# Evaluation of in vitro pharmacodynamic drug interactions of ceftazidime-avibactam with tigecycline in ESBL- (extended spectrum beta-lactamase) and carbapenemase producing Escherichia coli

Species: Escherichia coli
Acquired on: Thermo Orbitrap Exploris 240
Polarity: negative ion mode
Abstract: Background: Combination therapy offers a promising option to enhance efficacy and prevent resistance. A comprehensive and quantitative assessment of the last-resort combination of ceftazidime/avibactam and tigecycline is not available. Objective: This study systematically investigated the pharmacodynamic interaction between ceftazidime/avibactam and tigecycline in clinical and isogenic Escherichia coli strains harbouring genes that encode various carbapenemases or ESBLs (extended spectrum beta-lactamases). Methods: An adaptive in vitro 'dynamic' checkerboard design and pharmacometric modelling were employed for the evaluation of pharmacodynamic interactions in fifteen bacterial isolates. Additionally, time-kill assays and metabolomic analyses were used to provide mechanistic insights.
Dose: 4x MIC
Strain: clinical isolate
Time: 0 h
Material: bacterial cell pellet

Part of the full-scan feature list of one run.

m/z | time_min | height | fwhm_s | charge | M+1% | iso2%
109.0409 | 1.34 | 2.0e6 | 5 | 1 | 5 | 4
91.0303 | 1.34 | 2.0e6 | 5 | - | - | -
120.0569 | 1.34 | 1.7e6 | 12 | - | - | -
130.0412 | 1.34 | 1.4e6 | 5 | 1 | 9 | -
132.0569 | 1.34 | 1.4e6 | 5 | - | - | -
124.0518 | 1.34 | 1.4e6 | 5 | - | - | -
68.0143 | 1.34 | 1.3e6 | 13 | - | - | -
118.0412 | 1.34 | 1.3e6 | 5 | - | - | -
121.0521 | 1.34 | 1.3e6 | 5 | - | - | -
82.0412 | 1.34 | 9.4e5 | 13 | - | - | -
99.0201 | 1.34 | 9.3e5 | 5 | - | - | -
134.0362 | 1.34 | 8.1e5 | 12 | - | - | -
122.0362 | 1.34 | 8.0e5 | 5 | - | - | -
136.0518 | 1.34 | 6.6e5 | 3 | - | - | -
148.0518 | 1.34 | 6.6e5 | 12 | - | - | -
82.0299 | 1.34 | 5.7e5 | 5 | - | - | -
97.0409 | 1.34 | 5.4e5 | 6 | - | - | -
105.0460 | 1.34 | 5.0e5 | 4 | - | - | -
110.0361 | 1.34 | 4.5e5 | 5 | - | - | -
123.0566 | 1.34 | 4.2e5 | 12 | - | - | -
138.0675 | 1.34 | 4.1e5 | 3 | - | - | -
134.0600 | 1.34 | 4.1e5 | 2 | - | - | -
150.0675 | 1.34 | 3.9e5 | 2 | - | - | -
144.0569 | 1.34 | 3.6e5 | 3 | - | - | -
177.0784 | 1.34 | 3.6e5 | 12 | - | - | -
134.0726 | 1.34 | 2.8e5 | 4 | - | - | -
146.0726 | 1.34 | 2.7e5 | 11 | - | - | -
81.0459 | 1.34 | 2.5e5 | 12 | - | - | -
136.9914 | 1.34 | 1.5e5 | 19 | - | - | -
150.0311 | 1.34 | 1.3e5 | 15 | - | - | -
98.0361 | 1.34 | 1.2e5 | 12 | - | - | -
115.0514 | 1.34 | 1.1e5 | 4 | - | - | -
164.0832 | 1.34 | 1.1e5 | 8 | - | - | -
137.0471 | 1.34 | 8.9e4 | 12 | - | - | -
186.0787 | 1.35 | 1.7e6 | 14 | - | - | -
157.0522 | 1.35 | 1.7e6 | 12 | - | - | -
163.0628 | 1.35 | 1.6e6 | 12 | - | - | -
171.0679 | 1.35 | 1.5e6 | 14 | - | - | -
159.0679 | 1.35 | 1.3e6 | 14 | - | - | -
225.0897 | 1.35 | 8.4e5 | 5 | - | - | -
198.0788 | 1.35 | 7.9e5 | 14 | - | - | -
184.0631 | 1.35 | 6.4e5 | 18 | - | - | -
173.0835 | 1.35 | 5.9e5 | 14 | - | - | -
205.0733 | 1.35 | 5.4e5 | 14 | - | - | -
175.0627 | 1.35 | 4.5e5 | 5 | - | - | -
161.0835 | 1.35 | 4.5e5 | 13 | - | - | -
227.1053 | 1.35 | 4.3e5 | 4 | - | - | -
211.0740 | 1.35 | 4.2e5 | 16 | - | - | -
212.0944 | 1.35 | 4.2e5 | 7 | - | - | -
210.0788 | 1.35 | 4.1e5 | 6 | - | - | -
174.0787 | 1.35 | 4.0e5 | 12 | - | - | -
188.0944 | 1.35 | 4.0e5 | 12 | - | - | -
189.0784 | 1.35 | 3.5e5 | 12 | - | - | -
183.0679 | 1.35 | 3.5e5 | 17 | - | - | -
190.0737 | 1.35 | 3.3e5 | 14 | - | - | -
185.0836 | 1.35 | 3.2e5 | 6 | - | - | -
266.1162 | 1.35 | 3.0e5 | 4 | - | - | -
162.0788 | 1.35 | 3.0e5 | 12 | - | - | -
100.9994 | 1.35 | 2.7e5 | 5 | - | - | -
216.0893 | 1.35 | 2.3e5 | 19 | - | - | -
204.0893 | 1.35 | 2.1e5 | 19 | - | - | -
121.0409 | 1.35 | 2.1e5 | 12 | - | - | -
165.0784 | 1.35 | 2.1e5 | 7 | - | - | -
224.0944 | 1.35 | 2.1e5 | 7 | - | - | -
229.0845 | 1.35 | 2.0e5 | 17 | - | - | -
156.0569 | 1.35 | 1.9e5 | 18 | - | - | -
226.0849 | 1.35 | 1.8e5 | 15 | - | - | -
254.1162 | 1.35 | 1.7e5 | 19 | - | - | -
174.0675 | 1.35 | 1.6e5 | 4 | - | - | -
191.0577 | 1.35 | 1.6e5 | 17 | - | - | -
228.0893 | 1.35 | 1.5e5 | 17 | - | - | -
293.1272 | 1.35 | 1.5e5 | 15 | - | - | -
178.0624 | 1.35 | 1.4e5 | 12 | - | - | -
97.0045 | 1.35 | 1.4e5 | 4 | - | - | -
214.1101 | 1.35 | 1.4e5 | 16 | - | - | -
158.0726 | 1.35 | 1.4e5 | 21 | - | - | -
166.0624 | 1.35 | 1.2e5 | 17 | - | - | -
176.0944 | 1.35 | 1.2e5 | 16 | - | - | -
214.0929 | 1.35 | 1.2e5 | 6 | - | - | -
268.1318 | 1.35 | 1.1e5 | 3 | - | - | -
64.0194 | 1.35 | 1.1e5 | 4 | - | - | -
212.0580 | 1.35 | 1.1e5 | 8 | - | - | -
185.0583 | 1.35 | 1.0e5 | 3 | - | - | -
112.0170 | 1.35 | 9.6e4 | 4 | - | - | -
257.1159 | 1.35 | 9.6e4 | 19 | - | - | -
176.0468 | 1.35 | 9.4e4 | 11 | - | - | -
309.1747 | 1.36 | 2.4e5 | 11 | - | - | -
305.2159 | 1.36 | 1.6e5 | 14 | - | - | -
199.9529 | 1.36 | 1.5e5 | 15 | - | - | -
113.0244 | 1.36 | 9.7e4 | 15 | - | - | -
65.9986 | 1.38 | 1.2e6 | 5 | - | - | -
90.0099 | 1.38 | 1.1e6 | 5 | - | - | -
108.0205 | 1.38 | 6.6e5 | 5 | - | - | -
89.0146 | 1.38 | 3.3e5 | 3 | - | - | -
120.0205 | 1.38 | 3.3e5 | 5 | - | - | -
106.0557 | 1.38 | 2.7e5 | 3 | - | - | -
137.0358 | 1.38 | 2.4e5 | 16 | - | - | -
201.0784 | 1.38 | 1.5e5 | 20 | - | - | -
203.0941 | 1.38 | 1.4e5 | 18 | - | - | -
75.0088 | 1.38 | 1.4e5 | 21 | - | - | -
84.0092 | 1.38 | 1.2e5 | 4 | - | - | -
152.0468 | 1.38 | 1.1e5 | 12 | - | - | -
199.0628 | 1.38 | 9.6e4 | 13 | - | - | -
72.0092 | 1.38 | 8.9e4 | 12 | - | - | -
199.0821 | 1.38 | 8.8e4 | 6 | - | - | -
297.1532 | 1.39 | 1.2e6 | 9 | 1 | 16 | -
284.9693 | 1.39 | 4.8e5 | 17 | - | - | -
275.0114 | 1.39 | 2.9e5 | 13 | - | - | -
286.9675 | 1.39 | 2.6e5 | 13 | - | - | -
155.1080 | 1.39 | 2.2e5 | 4 | - | - | -
162.9827 | 1.39 | 1.1e5 | 12 | - | - | -
299.2594 | 1.39 | 1.0e5 | 16 | - | - | -
688.9849 | 1.39 | 1.0e5 | 17 | - | - | -
166.9840 | 1.39 | 9.1e4 | 19 | - | - | -
263.1290 | 1.40 | 1.6e5 | 4 | - | - | -
245.0293 | 1.40 | 1.1e5 | 14 | - | - | -
117.9289 | 1.42 | 3.1e5 | 21 | - | - | -
297.2436 | 1.42 | 2.1e5 | 8 | - | - | -
694.4876 | 1.42 | 1.6e5 | 12 | - | - | -
585.3436 | 1.42 | 1.5e5 | 39 | - | - | -
239.1292 | 1.42 | 1.4e5 | 19 | - | - | -
169.1236 | 1.42 | 1.4e5 | 2 | - | - | -
729.5266 | 1.42 | 1.4e5 | 6 | - | - | -
277.0095 | 1.42 | 1.3e5 | 16 | - | - | -
156.0016 | 1.42 | 1.3e5 | 16 | - | - | -
235.1216 | 1.42 | 1.2e5 | 32 | - | - | -
140.0468 | 1.42 | 1.1e5 | 15 | - | - | -
672.4551 | 1.42 | 1.1e5 | 11 | 2 | 87 | -
112.0169 | 1.42 | 1.1e5 | 9 | - | - | -
172.0519 | 1.42 | 9.6e4 | 12 | - | - | -
66.0098 | 1.43 | 1.5e6 | 7 | - | - | -
114.9364 | 1.43 | 9.9e5 | 9 | - | - | -
201.1135 | 1.43 | 7.3e5 | 3 | - | - | -
687.9804 | 1.43 | 4.8e5 | 19 | - | - | -
116.9346 | 1.43 | 4.5e5 | 11 | - | - | -
701.9957 | 1.43 | 2.9e5 | 21 | - | - | -
707.9962 | 1.43 | 1.6e5 | 19 | - | - | -
93.0207 | 1.43 | 1.4e5 | 5 | - | - | -
307.1588 | 1.43 | 1.1e5 | 6 | - | - | -
223.0286 | 1.43 | 9.6e4 | 14 | - | - | -
147.0678 | 1.44 | 1.2e6 | 9 | - | - | -
134.0600 | 1.44 | 5.3e5 | 6 | - | - | -
96.0568 | 1.44 | 4.8e5 | 9 | - | - | -
149.0471 | 1.44 | 4.3e5 | 9 | - | - | -
84.0285 | 1.44 | 3.7e5 | 7 | - | - | -
135.0678 | 1.44 | 3.7e5 | 5 | - | - | -
146.0555 | 1.44 | 3.4e5 | 7 | - | - | -
467.1415 | 1.44 | 3.3e5 | 5 | - | - | -
148.0631 | 1.44 | 3.1e5 | 12 | - | - | -
117.0208 | 1.44 | 3.1e5 | 5 | - | - | -
108.0568 | 1.44 | 3.0e5 | 12 | - | - | -
162.0676 | 1.44 | 2.7e5 | 13 | - | - | -
188.0580 | 1.44 | 2.5e5 | 17 | - | - | -
119.0365 | 1.44 | 2.5e5 | 16 | - | - | -
291.2003 | 1.44 | 2.4e5 | 12 | - | - | -
239.0600 | 1.44 | 1.6e5 | 19 | - | - | -
228.1006 | 1.44 | 1.2e5 | 15 | - | - | -
266.1515 | 1.44 | 1.2e5 | 20 | - | - | -
313.0789 | 1.44 | 9.2e4 | 18 | - | - | -
221.1549 | 1.45 | 1.7e6 | 4 | 1 | 14 | -
220.1465 | 1.45 | 4.5e5 | 4 | - | - | -
271.2282 | 1.45 | 3.6e5 | 6 | - | - | -
587.3594 | 1.45 | 3.4e5 | 4 | 1 | 36 | -
202.0737 | 1.45 | 3.2e5 | 18 | - | - | -
161.0472 | 1.45 | 2.9e5 | 19 | - | - | -
201.0896 | 1.45 | 2.8e5 | 16 | - | - | -
80.0255 | 1.45 | 2.3e5 | 6 | - | - | -
277.1845 | 1.45 | 1.8e5 | 11 | - | - | -
74.0248 | 1.45 | 1.7e5 | 9 | - | - | -
375.1797 | 1.45 | 1.7e5 | 5 | - | - | -
187.0821 | 1.45 | 1.6e5 | 6 | - | - | -
233.1549 | 1.45 | 1.5e5 | 4 | - | - | -
189.0898 | 1.45 | 1.4e5 | 12 | - | - | -
431.2117 | 1.45 | 1.2e5 | 4 | - | - | -
139.0515 | 1.45 | 1.1e5 | 12 | - | - | -
218.1049 | 1.45 | 1.0e5 | 17 | - | - | -
180.0781 | 1.45 | 1.0e5 | 13 | - | - | -
331.1501 | 1.45 | 9.8e4 | 7 | - | - | -
356.1721 | 1.45 | 9.4e4 | 4 | - | - | -
171.9580 | 1.45 | 9.0e4 | 12 | - | - | -
108.0205 | 1.46 | 9.3e5 | 7 | - | - | -
329.1528 | 1.46 | 2.8e5 | 4 | - | - | -
93.0095 | 1.46 | 2.7e5 | 11 | - | - | -
191.1080 | 1.46 | 2.4e5 | 3 | - | - | -
114.9343 | 1.46 | 1.5e5 | 19 | - | - | -
255.1002 | 1.46 | 1.4e5 | 17 | - | - | -
256.0955 | 1.46 | 9.2e4 | 7 | - | - | -
269.2125 | 1.47 | 3.8e5 | 6 | - | - | -
673.4630 | 1.47 | 3.5e5 | 19 | - | - | -
147.0315 | 1.47 | 2.6e5 | 6 | - | - | -
694.9882 | 1.47 | 1.9e5 | 19 | 2 | 55 | -
135.0314 | 1.47 | 1.7e5 | 6 | - | - | -
94.0048 | 1.47 | 1.6e5 | 9 | - | - | -
158.0555 | 1.47 | 1.4e5 | 7 | - | - | -
193.0733 | 1.47 | 9.8e4 | 15 | - | - | -
309.1705 | 1.48 | 4.7e5 | 5 | - | - | -
701.4933 | 1.48 | 4.4e5 | 21 | - | - | -
193.0233 | 1.48 | 1.0e5 | 17 | - | - | -
158.0362 | 1.48 | 9.1e4 | 12 | - | - | -
116.0256 | 1.49 | 9.0e5 | 6 | - | - | -
104.0256 | 1.49 | 8.6e5 | 6 | - | - | -
95.0252 | 1.49 | 5.3e5 | 13 | - | - | -
89.0146 | 1.49 | 4.1e5 | 5 | - | - | -
160.0631 | 1.49 | 3.8e5 | 12 | - | - | -
173.0471 | 1.49 | 3.6e5 | 18 | - | - | -
239.1053 | 1.49 | 3.6e5 | 19 | - | - | -
155.0366 | 1.49 | 3.5e5 | 11 | - | - | -
199.0740 | 1.49 | 3.5e5 | 17 | - | - | -
187.0628 | 1.49 | 3.4e5 | 19 | - | - | -
117.0208 | 1.49 | 3.3e5 | 3 | - | - | -
143.0365 | 1.49 | 3.2e5 | 6 | - | - | -
121.0283 | 1.49 | 2.5e5 | 12 | - | - | -
64.0068 | 1.49 | 2.3e5 | 9 | - | - | -
94.0412 | 1.49 | 2.0e5 | 14 | - | - | -
205.1600 | 1.49 | 1.9e5 | 21 | - | - | -
146.0474 | 1.49 | 1.9e5 | 12 | - | - | -
86.0248 | 1.49 | 1.8e5 | 17 | - | - | -
134.0555 | 1.49 | 1.7e5 | 9 | - | - | -
222.0787 | 1.49 | 1.7e5 | 15 | - | - | -
241.1208 | 1.49 | 1.7e5 | 19 | - | - | -
191.0941 | 1.49 | 1.6e5 | 18 | - | - | -
185.0583 | 1.49 | 1.5e5 | 6 | - | - | -
119.0253 | 1.49 | 1.5e5 | 17 | - | - | -
173.0664 | 1.49 | 1.4e5 | 15 | - | - | -
226.1099 | 1.49 | 1.2e5 | 18 | - | - | -
123.0202 | 1.49 | 1.2e5 | 16 | - | - | -
185.0471 | 1.49 | 1.1e5 | 12 | - | - | -
151.0515 | 1.49 | 1.1e5 | 10 | - | - | -
268.0955 | 1.49 | 9.9e4 | 14 | - | - | -
160.0712 | 1.49 | 9.7e4 | 11 | - | - | -
270.1112 | 1.49 | 9.6e4 | 9 | - | - | -
313.2387 | 1.49 | 9.4e4 | 7 | - | - | -
269.1159 | 1.49 | 9.3e4 | 6 | - | - | -
268.1317 | 1.49 | 9.0e4 | 6 | - | - | -
99.0201 | 1.51 | 1.2e6 | 6 | - | - | -
67.0302 | 1.51 | 1.0e6 | 11 | - | - | -
79.0303 | 1.51 | 4.6e5 | 11 | - | - | -
243.1968 | 1.51 | 3.9e5 | 5 | - | - | -
311.1868 | 1.51 | 2.4e5 | 6 | - | - | -
79.9435 | 1.51 | 2.4e5 | 5 | - | - | -
135.0202 | 1.51 | 1.9e5 | 13 | - | - | -
699.9809 | 1.51 | 1.2e5 | 19 | - | - | -
90.0099 | 1.52 | 1.8e6 | 6 | - | - | -
100.9994 | 1.52 | 1.2e6 | 3 | - | - | -
69.0095 | 1.52 | 1.0e6 | 10 | - | - | -
115.0150 | 1.52 | 2.5e5 | 6 | - | - | -
97.0045 | 1.52 | 2.1e5 | 8 | - | - | -
693.9808 | 1.52 | 1.3e5 | 16 | - | - | -
138.0311 | 1.52 | 1.3e5 | 14 | - | - | -
155.0020 | 1.53 | 1.9e6 | 5 | - | - | -
249.1135 | 1.53 | 1.2e6 | 5 | 1 | 21 | -
83.0583 | 1.53 | 3.8e5 | 4 | - | - | -
673.9648 | 1.53 | 3.4e5 | 21 | 2 | 51 | -
241.1812 | 1.53 | 2.9e5 | 5 | - | - | -
277.1447 | 1.53 | 2.0e5 | 4 | - | - | -
168.1032 | 1.53 | 1.8e5 | 2 | - | - | -
136.8634 | 1.53 | 1.8e5 | 4 | - | - | -
187.0981 | 1.53 | 1.1e5 | 7 | - | - | -
102.0643 | 1.53 | 1.0e5 | 3 | - | - | -
771.5180 | 1.54 | 5.6e5 | 4 | 1 | 50 | -
236.0965 | 1.54 | 5.2e5 | 4 | - | - | -
700.9883 | 1.54 | 5.1e5 | 19 | - | - | -
707.4926 | 1.54 | 2.2e5 | 9 | - | - | -
239.9703 | 1.54 | 1.9e5 | 19 | - | - | -
355.1957 | 1.54 | 1.9e5 | 2 | - | - | -
295.1553 | 1.54 | 1.6e5 | 5 | - | - | -
87.0089 | 1.54 | 1.5e5 | 21 | - | - | -
141.0923 | 1.54 | 1.5e5 | 6 | - | - | -
353.2010 | 1.54 | 1.3e5 | 19 | - | - | -
699.4790 | 1.54 | 1.3e5 | 17 | - | - | -
298.1300 | 1.54 | 1.1e5 | 21 | - | - | -
182.9888 | 1.54 | 9.8e4 | 21 | - | - | -
79.9438 | 1.55 | 1.4e6 | 3 | - | - | -
255.1240 | 1.55 | 1.1e6 | 4 | - | - | -
761.5333 | 1.55 | 6.5e5 | 4 | 1 | 36 | -
185.1186 | 1.55 | 6.3e5 | 7 | - | - | -
759.5177 | 1.55 | 6.2e5 | 4 | 1 | 42 | -
743.4869 | 1.55 | 5.3e5 | 4 | 1 | 41 | -
82.8345 | 1.55 | 4.6e5 | 3 | - | - | -
731.4866 | 1.55 | 3.9e5 | 4 | 1 | 37 | -
663.4240 | 1.55 | 3.8e5 | 3 | - | - | -
80.0553 | 1.55 | 3.6e5 | 4 | - | - | -
705.4710 | 1.55 | 2.9e5 | 4 | - | - | -
83.1700 | 1.55 | 2.3e5 | 2 | - | - | -
279.1604 | 1.55 | 2.2e5 | 3 | - | - | -
85.9491 | 1.55 | 2.0e5 | 4 | - | - | -
341.1798 | 1.55 | 1.6e5 | 4 | - | - | -
713.9962 | 1.55 | 1.5e5 | 19 | - | - | -
205.9376 | 1.55 | 1.5e5 | 25 | - | - | -
680.9725 | 1.55 | 1.4e5 | 18 | - | - | -
309.1747 | 1.55 | 1.3e5 | 5 | - | - | -
689.4406 | 1.55 | 1.3e5 | 4 | - | - | -
165.0413 | 1.55 | 1.3e5 | 20 | - | - | -
349.1331 | 1.55 | 1.2e5 | 2 | - | - | -
84.0207 | 1.55 | 1.2e5 | 8 | - | - | -
241.9685 | 1.55 | 1.1e5 | 16 | - | - | -
123.0314 | 1.55 | 9.7e4 | 7 | - | - | -
66.0098 | 1.56 | 1.9e6 | 3 | - | - | -
789.5282 | 1.56 | 1.0e6 | 4 | 1 | 57 | -
665.4399 | 1.56 | 8.8e5 | 4 | 1 | 44 | -
72.9932 | 1.56 | 3.1e5 | 3 | - | - | -
214.0737 | 1.56 | 2.7e5 | 13 | - | - | -
98.0249 | 1.56 | 2.5e5 | 19 | - | - | -
159.0315 | 1.56 | 2.3e5 | 6 | - | - | -
671.4653 | 1.56 | 2.1e5 | 3 | - | - | -
278.1161 | 1.56 | 2.0e5 | 6 | - | - | -
176.0580 | 1.56 | 1.9e5 | 16 | - | - | -
327.1639 | 1.56 | 1.7e5 | 4 | - | - | -
271.1190 | 1.56 | 1.1e5 | 6 | - | - | -
227.0690 | 1.56 | 9.3e4 | 17 | - | - | -
172.0631 | 1.57 | 1.5e6 | 11 | - | - | -
213.0896 | 1.57 | 1.3e6 | 3 | - | - | -
763.5130 | 1.57 | 1.2e6 | 3 | 1 | 61 | -
735.4819 | 1.57 | 1.1e6 | 3 | 1 | 46 | -
761.4974 | 1.57 | 8.6e5 | 4 | 1 | 43 | -
200.9996 | 1.57 | 7.1e5 | 3 | - | - | -
252.1005 | 1.57 | 6.5e5 | 3 | - | - | -
237.0897 | 1.57 | 4.5e5 | 10 | - | - | -
196.0631 | 1.57 | 4.1e5 | 16 | - | - | -
158.0475 | 1.57 | 3.9e5 | 3 | - | - | -
645.4501 | 1.57 | 3.8e5 | 3 | - | - | -
182.0475 | 1.57 | 3.3e5 | 16 | - | - | -
264.1004 | 1.57 | 3.1e5 | 3 | - | - | -
223.0740 | 1.57 | 3.1e5 | 3 | - | - | -
845.6573 | 1.57 | 3.0e5 | 4 | 1 | 60 | -
169.0522 | 1.57 | 2.9e5 | 17 | - | - | -
170.0475 | 1.57 | 2.7e5 | 16 | - | - | -
187.0739 | 1.57 | 2.6e5 | 3 | - | - | -
279.1114 | 1.57 | 2.3e5 | 3 | - | - | -
164.0468 | 1.57 | 2.3e5 | 13 | - | - | -
305.1273 | 1.57 | 2.3e5 | 2 | - | - | -
715.0039 | 1.57 | 2.3e5 | 21 | - | - | -
251.1053 | 1.57 | 2.2e5 | 10 | - | - | -
202.9966 | 1.57 | 2.0e5 | 3 | - | - | -
243.1001 | 1.57 | 2.0e5 | 19 | - | - | -
240.1004 | 1.57 | 1.9e5 | 4 | - | - | -
112.9857 | 1.58 | 2.1e6 | 2 | - | - | -
145.0522 | 1.58 | 2.1e6 | 4 | - | - | -
269.1396 | 1.58 | 1.9e6 | 2 | 1 | 14 | -
459.2062 | 1.58 | 1.3e6 | 2 | - | - | -
133.0522 | 1.58 | 1.3e6 | 3 | - | - | -
230.9827 | 1.58 | 1.3e6 | 2 | - | - | -
114.9364 | 1.58 | 1.0e6 | 3 | - | - | -
120.0569 | 1.58 | 1.0e6 | 3 | - | - | -
132.0569 | 1.58 | 9.9e5 | 3 | - | - | -
130.0412 | 1.58 | 8.8e5 | 4 | - | - | -
147.0678 | 1.58 | 8.3e5 | 3 | - | - | -
118.0412 | 1.58 | 8.3e5 | 3 | - | - | -
691.5121 | 1.58 | 7.3e5 | 2 | 1 | 28 | -
116.9346 | 1.58 | 5.9e5 | 3 | - | - | -
700.4872 | 1.58 | 5.9e5 | 21 | - | - | -
728.5235 | 1.58 | 5.7e5 | 3 | 1 | 40 | -
101.0245 | 1.58 | 5.5e5 | 6 | - | - | -
273.1346 | 1.58 | 5.2e5 | 4 | - | - | -
730.5399 | 1.58 | 4.8e5 | 3 | 1 | 44 | -
712.4918 | 1.58 | 4.4e5 | 2 | 1 | 65 | -
499.2374 | 1.58 | 4.4e5 | 4 | - | - | -
257.1398 | 1.58 | 4.0e5 | 3 | - | - | -
105.0460 | 1.58 | 4.0e5 | 3 | - | - | -
732.5195 | 1.58 | 3.9e5 | 3 | - | - | -
201.1499 | 1.58 | 3.8e5 | 3 | - | - | -
134.0726 | 1.58 | 3.6e5 | 2 | - | - | -
211.1342 | 1.58 | 3.6e5 | 2 | - | - | -
758.5338 | 1.58 | 3.5e5 | 3 | - | - | -
676.4918 | 1.58 | 3.5e5 | 2 | - | - | -
740.5237 | 1.58 | 3.1e5 | 3 | - | - | -
285.1345 | 1.58 | 3.0e5 | 4 | - | - | -
123.0566 | 1.58 | 2.9e5 | 3 | - | - | -
241.1448 | 1.58 | 2.9e5 | 12 | - | - | -
206.9599 | 1.58 | 2.8e5 | 2 | - | - | -
79.6146 | 1.58 | 2.7e5 | 4 | - | - | -
203.9397 | 1.58 | 2.7e5 | 24 | - | - | -
685.4634 | 1.58 | 2.6e5 | 4 | - | - | -
76.4997 | 1.58 | 2.6e5 | 5 | - | - | -
299.1613 | 1.58 | 2.6e5 | 4 | - | - | -
213.1499 | 1.58 | 2.3e5 | 2 | - | - | -
183.1393 | 1.58 | 2.1e5 | 4 | - | - | -
659.4479 | 1.58 | 2.1e5 | 4 | - | - | -
243.1603 | 1.58 | 2.0e5 | 3 | - | - | -
146.0726 | 1.58 | 1.9e5 | 3 | - | - | -
199.1342 | 1.58 | 1.8e5 | 13 | - | - | -
96.0092 | 1.58 | 1.7e5 | 12 | - | - | -
230.1046 | 1.58 | 1.4e5 | 5 | - | - | -
197.0834 | 1.58 | 1.4e5 | 21 | - | - | -
169.0985 | 1.59 | 1.8e6 | 3 | - | - | -
634.4455 | 1.59 | 1.7e6 | 3 | 1 | 38 | 8
85.0296 | 1.59 | 1.4e6 | 3 | - | - | -
259.1090 | 1.59 | 1.4e6 | 3 | - | - | -
194.9740 | 1.59 | 1.3e6 | 3 | - | - | -
173.1185 | 1.59 | 1.3e6 | 3 | 1 | 8 | -
449.2317 | 1.59 | 1.2e6 | 3 | - | - | -
163.0403 | 1.59 | 1.1e6 | 3 | - | - | -
251.0595 | 1.59 | 1.1e6 | 3 | - | - | -
181.0179 | 1.59 | 1.1e6 | 2 | - | - | -
123.9022 | 1.59 | 1.1e6 | 3 | - | - | -
187.1342 | 1.59 | 1.0e6 | 3 | - | - | -
183.1028 | 1.59 | 9.4e5 | 3 | - | - | -
266.0746 | 1.59 | 9.2e5 | 3 | - | - | -
156.1032 | 1.59 | 9.2e5 | 2 | - | - | -
199.1091 | 1.59 | 8.7e5 | 4 | - | - | -
